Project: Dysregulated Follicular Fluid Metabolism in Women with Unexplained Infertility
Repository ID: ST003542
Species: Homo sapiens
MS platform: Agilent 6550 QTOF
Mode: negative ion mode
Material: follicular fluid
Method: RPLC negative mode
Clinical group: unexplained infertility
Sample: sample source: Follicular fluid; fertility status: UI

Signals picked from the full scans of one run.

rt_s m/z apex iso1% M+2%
1164 377.0844 3.8e2 - -
1166 180.9837 6.2e2 - -
1166 266.7906 4.8e2 - -
1166 258.9190 3.7e2 - -
1166 222.9236 3.3e2 - -
1166 178.9555 3.2e2 - -
1167 182.9534 5.9e2 - -
1167 228.8622 4.6e2 - -
1167 190.8867 4.6e2 - -
1167 214.9955 3.4e2 - -
1169 264.9897 4.5e2 - -
1169 308.9976 4.1e2 - -
1169 230.9554 2.8e2 - -
1170 170.9868 7.0e2 - -
1170 176.9129 6.3e2 - -
1170 258.8195 5.9e2 - -
1170 236.9275 4.9e2 - -
1170 171.0188 3.4e2 - -
1171 192.9884 7.1e2 - -
1171 242.9855 5.8e2 - -
1171 260.8147 3.6e2 - -
1171 407.8988 3.3e2 - -
1172 299.0153 3.5e2 - -
1173 154.9537 8.6e2 - -
1173 138.9198 8.2e2 - -
1173 218.9886 4.3e2 - -
1173 280.9353 4.1e2 - -
1175 332.9174 8.5e2 - -
1175 176.9168 7.6e2 - -
1175 204.9888 7.1e2 - -
1175 268.9840 3.3e2 - -
1175 202.8004 3.0e2 - -
1176 310.9109 4.1e2 - -
1177 114.9532 4.4e2 - -
1178 112.9044 6.2e2 - -
1178 154.9913 5.4e2 - -
1178 311.8820 5.0e2 - -
1178 254.9855 4.9e2 - -
1178 300.9915 3.9e2 - -
1180 261.8126 5.0e2 - -
1180 253.8245 4.9e2 - -
1181 266.7857 3.6e2 - -
1181 210.8410 3.2e2 - -
1181 186.9989 3.0e2 - -
1182 137.0241 4.6e2 - -
1182 177.8448 3.8e2 - -
1182 377.0847 3.7e2 - -
1182 202.9619 3.2e2 - -
1183 208.9023 7.8e2 - -
1183 212.8955 5.8e2 - -
1183 312.9099 4.8e2 - -
1183 178.9575 4.6e2 - -
1183 126.9030 4.5e2 - -
1183 186.8721 3.9e2 - -
1183 108.9006 3.6e2 - -
1184 316.8751 3.2e2 - -
1184 270.7960 3.1e2 - -
1185 143.8865 9.4e2 - -
1185 154.9497 8.3e2 - -
1185 130.9911 5.9e2 - -
1185 216.9212 5.1e2 - -
1186 408.8985 5.0e2 - -
1186 258.8177 4.5e2 - -
1188 202.9587 6.3e2 - -
1188 268.7958 4.2e2 - -
1188 202.8273 3.5e2 - -
1189 180.8597 4.1e2 - -
1189 176.9617 3.2e2 - -
1192 222.8424 6.0e2 - -
1192 407.9020 4.0e2 - -
1193 217.8490 7.0e2 - -
1193 194.8823 4.2e2 - -
1193 146.9870 3.1e2 - -
1194 216.9890 4.9e2 - -
1195 232.9847 4.5e2 - -
1197 118.0288 6.0e2 - -
1197 286.9108 3.0e2 - -
1198 218.9877 5.3e2 - -
1198 180.8581 4.5e2 - -
1198 280.9828 3.7e2 - -
1198 250.8989 3.4e2 - -
1199 258.7639 5.3e2 - -
1199 268.8002 3.6e2 - -
1199 178.9912 3.1e2 - -
1201 192.8846 7.6e2 - -
1201 157.9064 5.8e2 - -
1201 136.9135 4.1e2 - -
1201 236.9951 2.9e2 - -
1203 155.9094 5.8e2 - -
1203 200.9201 4.5e2 - -
1205 212.9977 4.2e2 - -
1206 135.8938 6.1e2 - -
1206 155.9056 4.4e2 - -
1206 283.0016 3.4e2 - -
1207 180.9881 6.8e2 - -
1207 220.9844 4.9e2 - -
1207 214.9246 3.2e2 - -
1208 212.8934 6.5e2 - -
1208 268.9124 5.7e2 - -
1208 163.0003 5.0e2 - -
1208 133.8860 4.7e2 - -
1209 256.8223 6.5e2 - -
1209 182.9532 4.2e2 - -
1209 268.9848 3.7e2 - -
1209 313.8804 3.1e2 - -
1209 152.9791 2.8e2 - -
1210 144.9433 4.8e2 - -
1210 236.9909 4.0e2 - -
1211 154.9477 1.0e3 - -
1211 142.9917 3.8e2 - -
1211 282.9785 3.8e2 - -
1212 218.9282 4.8e2 - -
1212 266.9881 4.3e2 - -
1212 186.8726 3.9e2 - -
1214 172.9568 1.1e3 - -
1214 158.9500 7.8e2 - -
1214 230.9856 6.8e2 - -
1214 154.9539 6.6e2 - -
1214 312.9107 4.8e2 - -
1214 254.9862 4.5e2 - -
1214 310.9122 4.4e2 - -
1214 186.9991 2.9e2 - -
1215 140.9189 5.4e2 - -
1215 196.9863 3.6e2 - -
1216 310.8820 7.1e2 - -
1216 261.8133 4.3e2 - -
1216 258.9998 3.7e2 - -
1216 170.8824 3.4e2 - -
1216 140.9958 3.1e2 - -
1217 258.8197 7.0e2 - -
1217 216.9212 5.0e2 - -
1217 280.9857 4.2e2 - -
1218 220.8443 8.1e2 - -
1218 264.9906 4.3e2 - -
1218 297.8236 3.3e2 - -
1218 258.7586 2.6e2 - -
1220 170.8333 1.4e3 - -
1220 268.7991 4.6e2 - -
1221 204.8240 3.5e2 - -
1223 158.9197 8.3e2 - -
1223 408.8982 5.5e2 - -
1223 216.9896 5.4e2 - -
1223 266.9842 4.4e2 - -
1223 313.8793 3.9e2 - -
1223 286.9096 3.5e2 - -
1225 256.8212 5.9e2 - -
1225 230.9030 5.0e2 - -
1225 224.9960 4.7e2 - -
1226 179.8406 5.5e2 - -
1226 168.9475 4.5e2 - -
1227 200.9197 4.7e2 - -
1228 242.9861 6.4e2 - -
1228 268.9126 5.0e2 - -
1228 230.9894 4.3e2 - -
1228 125.8718 3.7e2 - -
1229 184.8749 1.2e3 - -
1229 208.9027 8.6e2 - -
1229 258.9200 5.8e2 - -
1229 202.9601 4.7e2 - -
1230 142.9925 4.9e2 - -
1230 154.9893 3.8e2 - -
1231 198.9534 1.0e3 - -
1231 232.9214 1.0e3 - -
1231 212.8939 6.3e2 - -
1231 171.0184 4.1e2 - -
1231 228.9905 3.9e2 - -
1231 182.9879 3.2e2 - -
1233 270.9833 4.0e2 - -
1233 180.8574 3.5e2 - -
1234 154.9470 7.9e2 - -
1234 286.9940 3.7e2 - -
1236 214.9944 4.1e2 - -
1236 261.8137 3.4e2 - -
1237 254.9854 5.0e2 - -
1237 310.8775 4.4e2 - -
1237 236.9940 3.9e2 - -
1237 254.7694 3.8e2 - -
1237 240.9913 3.1e2 - -
1238 112.9057 5.9e2 - -
1239 190.8913 5.1e2 - -
1240 208.9017 8.2e2 - -
1240 186.8721 5.8e2 - -
1240 182.9552 3.6e2 - -
1240 163.0016 3.6e2 - -
1241 264.7802 6.0e2 - -
1241 180.9837 5.5e2 - -
1241 266.7972 4.4e2 - -
1241 190.9925 3.4e2 - -
1242 294.9843 3.9e2 - -
1242 297.8217 3.7e2 - -
1243 254.9878 5.7e2 - -
1243 222.8416 5.3e2 - -
1243 228.8611 5.3e2 - -
1243 268.7987 4.4e2 - -
1244 170.8467 8.0e2 - -
1244 292.9841 4.6e2 - -
1244 310.9116 4.3e2 - -
1244 308.9913 2.8e2 - -
1245 192.9903 5.9e2 - -
1245 310.8808 5.2e2 - -
